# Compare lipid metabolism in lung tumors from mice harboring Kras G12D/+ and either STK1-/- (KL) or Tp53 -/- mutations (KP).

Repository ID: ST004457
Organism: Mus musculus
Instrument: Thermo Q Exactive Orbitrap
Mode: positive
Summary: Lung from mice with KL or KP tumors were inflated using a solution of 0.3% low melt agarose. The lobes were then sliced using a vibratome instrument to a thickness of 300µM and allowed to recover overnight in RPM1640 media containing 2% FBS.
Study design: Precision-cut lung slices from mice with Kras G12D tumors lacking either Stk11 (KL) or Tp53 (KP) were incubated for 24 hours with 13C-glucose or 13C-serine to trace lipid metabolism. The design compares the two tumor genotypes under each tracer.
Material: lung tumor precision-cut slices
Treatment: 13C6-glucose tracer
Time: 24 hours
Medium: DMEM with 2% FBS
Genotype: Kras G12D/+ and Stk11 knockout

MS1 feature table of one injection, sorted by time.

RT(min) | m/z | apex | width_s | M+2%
13.47 | 560.534 | 1.4e7 | 6 | -
13.47 | 824.652 | 1.3e7 | 8 | -
13.47 | 561.537 | 1.3e7 | 5 | -
13.47 | 613.631 | 1.2e7 | 5 | -
13.47 | 572.574 | 1.1e7 | 5 | -
13.47 | 575.584 | 9.0e6 | 6 | -
13.47 | 559.530 | 8.4e6 | 5 | -
13.47 | 558.527 | 8.2e6 | 6 | -
13.47 | 782.607 | 7.2e6 | 9 | -
13.47 | 617.645 | 6.8e6 | 5 | -
13.47 | 596.574 | 6.0e6 | 6 | -
13.47 | 820.707 | 5.2e6 | 15 | -
13.47 | 593.564 | 3.6e6 | 6 | -
13.47 | 607.470 | 3.4e6 | 5 | -
13.47 | 608.614 | 3.2e6 | 4 | -
13.47 | 646.598 | 2.5e6 | 5 | -
13.47 | 611.561 | 2.5e6 | 5 | -
13.47 | 1166.024 | 1.8e6 | 5 | -
13.47 | 592.529 | 1.4e6 | 6 | -
13.47 | 632.581 | 1.3e6 | 5 | -
13.47 | 661.648 | 1.3e6 | 4 | -
13.47 | 668.610 | 1.2e6 | 3 | -
13.47 | 659.642 | 1.2e6 | 4 | -
13.47 | 663.655 | 1.2e6 | 4 | -
13.47 | 598.612 | 1.2e6 | 6 | -
13.47 | 594.506 | 1.3e7 | 6 | 10
13.47 | 899.780 | 1.1e7 | 13 | -
13.47 | 595.571 | 6.4e6 | 6 | -
13.47 | 584.614 | 6.3e6 | 5 | -
13.47 | 610.621 | 4.5e6 | 5 | -
13.47 | 821.711 | 4.5e6 | 9 | -
13.47 | 619.651 | 3.3e6 | 5 | -
13.47 | 1163.014 | 3.3e6 | 5 | 35
13.47 | 610.480 | 2.8e6 | 6 | -
13.47 | 606.546 | 2.5e6 | 5 | -
13.47 | 832.746 | 2.5e6 | 5 | -
13.47 | 627.566 | 1.9e6 | 7 | -
13.47 | 972.801 | 1.8e6 | 12 | -
13.47 | 1160.003 | 1.6e6 | 5 | -
13.47 | 784.612 | 1.3e6 | 6 | -
13.48 | 612.628 | 6.1e6 | 5 | -
13.48 | 819.659 | 3.8e6 | 9 | -
13.48 | 618.586 | 1.1e6 | 4 | -
13.49 | 819.704 | 1.1e7 | 16 | -
13.49 | 624.556 | 2.1e6 | 7 | -
13.49 | 821.665 | 1.8e6 | 6 | -
13.49 | 848.762 | 1.5e6 | 14 | -
13.49 | 523.540 | 1.4e6 | 5 | -
13.49 | 758.606 | 1.3e6 | 13 | -
13.49 | 1630.328 | 1.3e6 | 7 | -
13.49 | 956.854 | 1.2e6 | 7 | -
13.50 | 825.656 | 7.7e6 | 8 | -
13.50 | 521.533 | 2.6e6 | 5 | -
13.50 | 833.750 | 2.4e6 | 16 | -
13.50 | 520.531 | 1.7e6 | 5 | -
13.50 | 513.507 | 1.5e6 | 5 | -
13.50 | 539.544 | 1.5e6 | 6 | -
13.50 | 535.530 | 1.4e6 | 6 | -
13.50 | 518.523 | 1.2e6 | 5 | -
13.51 | 549.488 | 6.2e6 | 8 | -
13.51 | 831.744 | 3.9e6 | 15 | -
13.51 | 519.526 | 2.3e6 | 5 | -
13.51 | 517.520 | 2.0e6 | 6 | -
13.51 | 903.733 | 1.7e6 | 11 | -
13.51 | 530.513 | 1.6e6 | 3 | -
13.51 | 515.513 | 1.6e6 | 5 | -
13.51 | 860.760 | 1.4e6 | 11 | -
13.51 | 762.637 | 1.2e6 | 4 | -
13.51 | 870.756 | 1.1e6 | 8 | -
13.52 | 725.397 | 1.4e7 | 5 | 9
13.52 | 917.701 | 2.3e6 | 11 | -
13.52 | 820.663 | 2.3e6 | 8 | -
13.52 | 932.808 | 2.2e6 | 12 | -
13.52 | 786.684 | 1.8e6 | 5 | -
13.52 | 645.545 | 1.5e6 | 6 | -
13.52 | 624.609 | 1.2e6 | 11 | -
13.53 | 801.658 | 3.6e6 | 12 | -
13.53 | 537.537 | 1.3e6 | 7 | -
13.54 | 758.570 | 4.1e6 | 39 | -
13.54 | 1050.774 | 3.1e6 | 5 | 35
13.54 | 956.740 | 2.7e6 | 5 | 36
13.54 | 838.632 | 1.4e6 | 10 | -
13.54 | 911.826 | 1.2e6 | 8 | -
13.54 | 901.726 | 7.9e6 | 12 | -
13.54 | 858.755 | 7.1e6 | 12 | -
13.54 | 568.530 | 5.9e6 | 6 | -
13.54 | 853.795 | 4.2e6 | 17 | -
13.54 | 830.709 | 2.7e6 | 6 | -
13.54 | 918.704 | 2.1e6 | 5 | -
13.54 | 909.775 | 1.9e6 | 28 | -
13.54 | 712.588 | 1.6e6 | 9 | -
13.54 | 632.635 | 1.5e6 | 6 | -
13.54 | 996.734 | 1.4e6 | 4 | -
13.54 | 573.486 | 1.2e6 | 6 | -
13.54 | 871.715 | 1.2e6 | 12 | -
13.55 | 650.644 | 2.2e6 | 5 | -
13.55 | 836.727 | 1.7e6 | 6 | -
13.55 | 903.812 | 1.2e6 | 14 | -
13.56 | 880.775 | 3.7e6 | 14 | -
13.57 | 833.711 | 7.6e6 | 6 | 15
13.57 | 908.770 | 3.0e6 | 29 | -
13.57 | 843.713 | 2.0e6 | 7 | -
13.57 | 663.475 | 1.9e6 | 7 | -
13.57 | 812.698 | 1.8e6 | 5 | -
13.57 | 756.553 | 1.4e6 | 5 | -
13.57 | 631.621 | 1.3e6 | 5 | -
13.57 | 933.811 | 1.3e6 | 13 | -
13.58 | 647.501 | 1.3e7 | 4 | -
13.58 | 800.617 | 9.4e6 | 6 | 17
13.58 | 851.672 | 5.7e6 | 7 | -
13.58 | 861.681 | 2.8e6 | 7 | -
13.58 | 849.621 | 2.0e6 | 7 | -
13.58 | 632.562 | 1.8e6 | 3 | -
13.58 | 763.606 | 1.5e6 | 6 | -
13.58 | 652.623 | 1.2e6 | 4 | -
13.59 | 902.808 | 4.2e6 | 13 | -
13.59 | 799.718 | 1.4e6 | 8 | -
13.60 | 793.698 | 1.4e7 | 6 | 36
13.60 | 798.683 | 2.9e6 | 5 | -
13.60 | 801.724 | 2.7e6 | 3 | -
13.60 | 621.587 | 2.0e6 | 5 | -
13.60 | 622.590 | 1.8e6 | 6 | -
13.60 | 633.558 | 1.4e6 | 5 | -
13.61 | 595.530 | 1.2e7 | 6 | 13
13.61 | 627.607 | 6.1e6 | 6 | -
13.61 | 610.593 | 3.7e6 | 7 | -
13.61 | 848.616 | 3.7e6 | 6 | -
13.61 | 623.594 | 3.2e6 | 5 | -
13.61 | 715.598 | 1.4e6 | 9 | -
13.61 | 636.496 | 1.3e6 | 6 | -
13.61 | 764.522 | 1.2e6 | 9 | -
13.61 | 819.785 | 1.2e6 | 5 | -
13.61 | 596.598 | 1.1e7 | 5 | 6
13.61 | 617.512 | 1.1e7 | 5 | 11
13.61 | 598.540 | 9.1e6 | 6 | -
13.61 | 592.570 | 6.8e6 | 6 | -
13.61 | 684.569 | 4.7e6 | 6 | -
13.61 | 625.600 | 4.6e6 | 6 | -
13.61 | 805.739 | 4.1e6 | 5 | 83
13.61 | 598.604 | 3.8e6 | 6 | -
13.61 | 803.731 | 3.4e6 | 6 | -
13.61 | 832.242 | 3.0e6 | 5 | 46
13.61 | 624.597 | 2.5e6 | 5 | -
13.61 | 809.751 | 2.1e6 | 5 | -
13.61 | 797.712 | 2.1e6 | 4 | -
13.61 | 705.662 | 1.9e6 | 6 | -
13.61 | 633.486 | 1.9e6 | 4 | -
13.61 | 780.672 | 1.4e6 | 6 | -
13.61 | 620.584 | 1.3e6 | 3 | -
13.61 | 986.758 | 1.2e6 | 5 | -
13.62 | 620.522 | 9.2e6 | 5 | 12
13.62 | 663.576 | 8.3e6 | 6 | -
13.62 | 826.669 | 7.6e6 | 9 | -
13.62 | 1292.221 | 6.3e6 | 5 | 42
13.62 | 890.664 | 5.5e6 | 7 | -
13.62 | 590.564 | 5.1e6 | 5 | -
13.62 | 594.576 | 4.8e6 | 6 | -
13.62 | 1314.202 | 3.9e6 | 4 | 67
13.62 | 588.557 | 3.5e6 | 5 | -
13.62 | 632.616 | 3.4e6 | 6 | -
13.62 | 596.583 | 2.4e6 | 5 | -
13.62 | 1026.775 | 2.0e6 | 5 | -
13.62 | 759.638 | 1.6e6 | 7 | -
13.62 | 1263.120 | 1.5e6 | 3 | -
13.62 | 670.537 | 1.5e6 | 6 | -
13.62 | 652.633 | 1.2e6 | 5 | -
13.62 | 847.681 | 1.2e6 | 6 | -
13.62 | 585.546 | 1.2e6 | 5 | -
13.63 | 648.555 | 5.2e6 | 6 | 36
13.63 | 773.654 | 1.5e6 | 6 | -
13.64 | 571.549 | 8.6e6 | 7 | -
13.64 | 1076.790 | 2.6e6 | 7 | 26
13.64 | 599.608 | 1.6e6 | 6 | -
13.64 | 632.553 | 1.2e6 | 12 | -
13.64 | 864.647 | 1.2e6 | 12 | -
13.65 | 1002.774 | 5.0e6 | 6 | 22
13.65 | 845.674 | 4.5e6 | 8 | -
13.65 | 645.546 | 3.8e6 | 3 | -
13.65 | 626.536 | 1.3e6 | 6 | -
13.66 | 828.744 | 3.5e6 | 8 | -
13.66 | 833.761 | 3.2e6 | 7 | -
13.67 | 821.720 | 1.1e7 | 8 | 38
13.67 | 874.632 | 5.5e6 | 6 | 16
13.67 | 825.734 | 5.1e6 | 8 | -
13.67 | 1630.392 | 3.9e6 | 5 | 63
13.67 | 654.544 | 1.5e6 | 4 | -
13.68 | 829.747 | 6.5e6 | 8 | 81
13.68 | 640.624 | 3.6e6 | 4 | -
13.68 | 827.740 | 6.3e6 | 8 | -
13.68 | 1616.378 | 2.5e6 | 5 | 65
13.68 | 789.621 | 1.2e6 | 18 | -
13.68 | 707.574 | 1.2e6 | 6 | -
13.69 | 824.616 | 8.5e6 | 7 | -
13.69 | 823.666 | 5.9e6 | 10 | 15
13.70 | 622.614 | 1.2e7 | 7 | -
13.70 | 623.501 | 1.0e7 | 7 | -
13.70 | 916.679 | 9.6e6 | 8 | 23
13.70 | 669.545 | 6.8e6 | 6 | 16
13.70 | 651.535 | 4.3e6 | 6 | -
13.70 | 703.561 | 3.6e6 | 6 | 106
